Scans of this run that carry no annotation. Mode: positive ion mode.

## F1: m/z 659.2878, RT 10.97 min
109.093 (10)
158.956 (8)
175.987 (8)
186.997 (8)
305.230 (8)
329.234 (8)
348.022 (8)
351.229 (11)
376.207 (9)
491.244 (7)
567.239 (9)
637.417 (8)
638.446 (7)
659.288 (100)

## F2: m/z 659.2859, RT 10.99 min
146.089 (9)
195.060 (10)
198.019 (9)
202.042 (10)
253.151 (9)
297.235 (9)
323.067 (9)
327.224 (9)
367.243 (8)
393.054 (10)
463.217 (8)
553.415 (9)
657.409 (19)
659.284 (100)

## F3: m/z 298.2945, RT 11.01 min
97.060 (10)
104.088 (11)
107.083 (10)
111.110 (11)
117.955 (11)
125.953 (10)
135.108 (11)
140.064 (11)
163.139 (15)
171.109 (10)
174.992 (11)
203.873 (11)
272.217 (12)
298.294 (100)

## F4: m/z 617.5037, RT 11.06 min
147.127 (7)
169.133 (6)
210.127 (6)
258.996 (6)
331.970 (10)
335.236 (8)
337.253 (10)
349.306 (7)
394.058 (6)
478.009 (13)
540.026 (6)
601.490 (6)
615.489 (100)
617.503 (40)

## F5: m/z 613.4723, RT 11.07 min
123.122 (54)
137.135 (31)
147.144 (30)
221.122 (40)
279.249 (37)
332.218 (52)
335.234 (84)
337.250 (81)
416.664 (31)
576.487 (45)
594.655 (42)
599.485 (39)
611.458 (69)
613.476 (100)

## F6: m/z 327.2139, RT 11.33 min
110.097 (12)
123.079 (12)
124.078 (11)
139.072 (10)
144.079 (11)
207.121 (11)
215.882 (13)
230.126 (11)
233.890 (13)
247.234 (11)
272.843 (11)
282.280 (11)
325.199 (17)
327.213 (100)

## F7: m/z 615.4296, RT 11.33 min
156.032 (5)
180.097 (5)
191.132 (6)
236.092 (5)
267.072 (5)
273.030 (5)
332.240 (8)
335.107 (5)
335.204 (11)
337.216 (20)
585.424 (5)
599.444 (6)
613.420 (22)
615.431 (100)

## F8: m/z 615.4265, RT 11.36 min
149.091 (5)
155.141 (5)
185.000 (5)
213.165 (6)
245.149 (5)
327.211 (8)
335.200 (11)
337.216 (12)
345.214 (5)
422.423 (5)
540.808 (5)
598.407 (5)
613.408 (20)
615.425 (100)

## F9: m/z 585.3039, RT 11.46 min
183.130 (3)
257.147 (3)
268.140 (2)
269.117 (2)
271.159 (3)
286.148 (6)
287.149 (2)
299.158 (100)
300.161 (25)
301.171 (13)

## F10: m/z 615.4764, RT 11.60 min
297.270 (2)
329.251 (5)
333.214 (5)
335.228 (13)
336.231 (3)
337.245 (14)
338.249 (3)
339.262 (10)
340.265 (1)
599.478 (5)
600.479 (2)
612.451 (2)
613.457 (11)
615.475 (100)

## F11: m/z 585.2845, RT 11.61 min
227.122 (3)
257.137 (2)
271.115 (3)
286.140 (13)
287.144 (4)
297.133 (3)
299.147 (100)
300.151 (21)
301.161 (2)

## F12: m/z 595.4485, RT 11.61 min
109.104 (14)
135.120 (13)
139.119 (12)
151.079 (17)
161.137 (11)
217.123 (17)
279.240 (20)
316.210 (81)
317.211 (21)
318.224 (26)
557.470 (15)
560.491 (10)
593.438 (17)
595.447 (100)

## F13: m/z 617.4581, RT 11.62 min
329.235 (2)
333.198 (4)
335.211 (15)
336.214 (5)
337.226 (21)
338.168 (3)
338.229 (6)
339.244 (18)
340.246 (3)
539.994 (4)
597.428 (3)
599.447 (4)
615.443 (100)
617.458 (99)

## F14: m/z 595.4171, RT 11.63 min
139.108 (10)
161.125 (10)
175.143 (11)
273.139 (15)
277.204 (10)
279.224 (20)
287.153 (10)
316.192 (53)
317.198 (26)
318.209 (11)
397.374 (11)
417.366 (10)
593.407 (17)
595.418 (100)

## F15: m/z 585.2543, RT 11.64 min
210.091 (5)
213.097 (5)
257.122 (3)
271.100 (4)
271.141 (4)
284.107 (4)
286.124 (18)
287.131 (5)
297.118 (9)
299.132 (100)
300.135 (29)
301.143 (6)
511.226 (4)
583.246 (4)

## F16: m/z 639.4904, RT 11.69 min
175.125 (8)
343.229 (10)
355.261 (12)
357.220 (26)
358.224 (14)
359.238 (54)
360.240 (21)
361.250 (41)
486.033 (8)
599.458 (11)
622.476 (8)
636.526 (16)
637.473 (57)
639.489 (100)

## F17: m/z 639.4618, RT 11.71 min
217.088 (6)
323.259 (6)
339.192 (8)
340.183 (7)
341.211 (12)
357.203 (12)
358.207 (16)
359.221 (48)
360.224 (15)
361.234 (12)
380.224 (7)
621.447 (8)
637.447 (30)
639.463 (100)

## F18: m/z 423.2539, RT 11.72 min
158.977 (45)
158.997 (51)
170.997 (80)
172.991 (40)
173.012 (48)
174.992 (46)
181.054 (47)
184.987 (35)
185.013 (52)
187.007 (43)
189.007 (100)
199.027 (35)
341.196 (45)
359.211 (41)

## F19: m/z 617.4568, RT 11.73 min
317.197 (2)
333.200 (2)
335.208 (6)
336.217 (2)
337.225 (28)
337.274 (1)
338.230 (5)
339.241 (9)
340.242 (3)
539.992 (3)
599.456 (2)
614.426 (2)
615.440 (37)
617.457 (100)

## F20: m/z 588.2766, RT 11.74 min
229.127 (4)
271.099 (2)
273.114 (3)
279.227 (3)
286.122 (7)
288.139 (16)
289.139 (5)
299.130 (20)
300.135 (7)
301.146 (100)
302.151 (14)
309.187 (3)
339.242 (3)
588.270 (3)

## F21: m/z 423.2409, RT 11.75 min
116.981 (30)
130.995 (32)
170.992 (52)
172.984 (36)
173.003 (100)
174.986 (89)
181.046 (33)
184.981 (42)
187.020 (37)
189.001 (42)
190.996 (32)
343.186 (30)
359.198 (39)
361.195 (33)

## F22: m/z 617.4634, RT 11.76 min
317.201 (1)
319.219 (1)
335.211 (9)
336.216 (2)
337.228 (30)
338.230 (5)
339.242 (6)
340.246 (2)
455.975 (1)
477.979 (1)
539.993 (2)
599.459 (1)
615.447 (25)
617.462 (100)

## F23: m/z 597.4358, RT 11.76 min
123.115 (18)
166.095 (18)
173.129 (23)
175.151 (20)
223.166 (26)
273.141 (29)
316.193 (26)
318.208 (34)
405.364 (24)
559.465 (28)
560.463 (19)
581.446 (19)
595.421 (81)
597.435 (100)

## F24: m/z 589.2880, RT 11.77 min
229.129 (4)
259.139 (5)
273.121 (3)
273.151 (5)
286.127 (6)
288.144 (22)
289.143 (6)
299.134 (30)
300.138 (10)
301.149 (100)
302.150 (19)
303.151 (3)
339.243 (3)
586.255 (3)

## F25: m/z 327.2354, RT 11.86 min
96.093 (11)
97.068 (11)
97.103 (11)
101.060 (10)
136.122 (11)
179.065 (10)
195.122 (10)
200.064 (12)
220.889 (13)
245.888 (10)
284.313 (11)
285.282 (21)
325.217 (17)
327.235 (100)

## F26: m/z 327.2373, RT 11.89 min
95.087 (11)
96.082 (12)
109.107 (12)
125.100 (11)
171.144 (12)
181.112 (11)
210.893 (15)
230.887 (14)
233.080 (12)
233.906 (15)
235.903 (16)
284.303 (20)
325.216 (14)
327.237 (100)

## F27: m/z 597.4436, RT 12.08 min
120.086 (12)
121.103 (14)
139.110 (14)
247.125 (20)
261.150 (13)
279.233 (18)
316.198 (14)
318.214 (24)
405.370 (20)
406.372 (11)
559.469 (20)
577.475 (12)
595.426 (18)
597.444 (100)

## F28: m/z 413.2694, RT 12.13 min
107.085 (8)
148.850 (8)
158.010 (8)
171.009 (16)
172.011 (9)
189.018 (23)
191.106 (13)
260.902 (8)
293.976 (9)
301.143 (61)
302.149 (9)
398.108 (9)
411.300 (9)
413.271 (100)

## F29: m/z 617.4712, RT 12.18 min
121.101 (5)
133.103 (6)
177.113 (5)
290.053 (5)
337.233 (65)
338.234 (13)
339.246 (28)
340.249 (8)
475.999 (7)
477.989 (5)
540.002 (10)
571.555 (5)
615.452 (16)
617.471 (100)

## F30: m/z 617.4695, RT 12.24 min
121.066 (5)
301.221 (5)
329.979 (5)
335.218 (11)
337.233 (36)
338.236 (6)
339.245 (28)
340.254 (7)
362.980 (5)
371.968 (9)
393.970 (6)
539.997 (13)
615.464 (15)
617.470 (100)

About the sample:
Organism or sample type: Homo sapiens
Acquired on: maXis
Preparation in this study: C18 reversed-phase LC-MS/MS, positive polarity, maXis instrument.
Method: C18 LC-MS/MS, positive mode, maXis
Material: stool
Clinical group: inflammatory bowel disease
Project: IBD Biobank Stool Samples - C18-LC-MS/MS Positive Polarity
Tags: Human, IBD, Stool
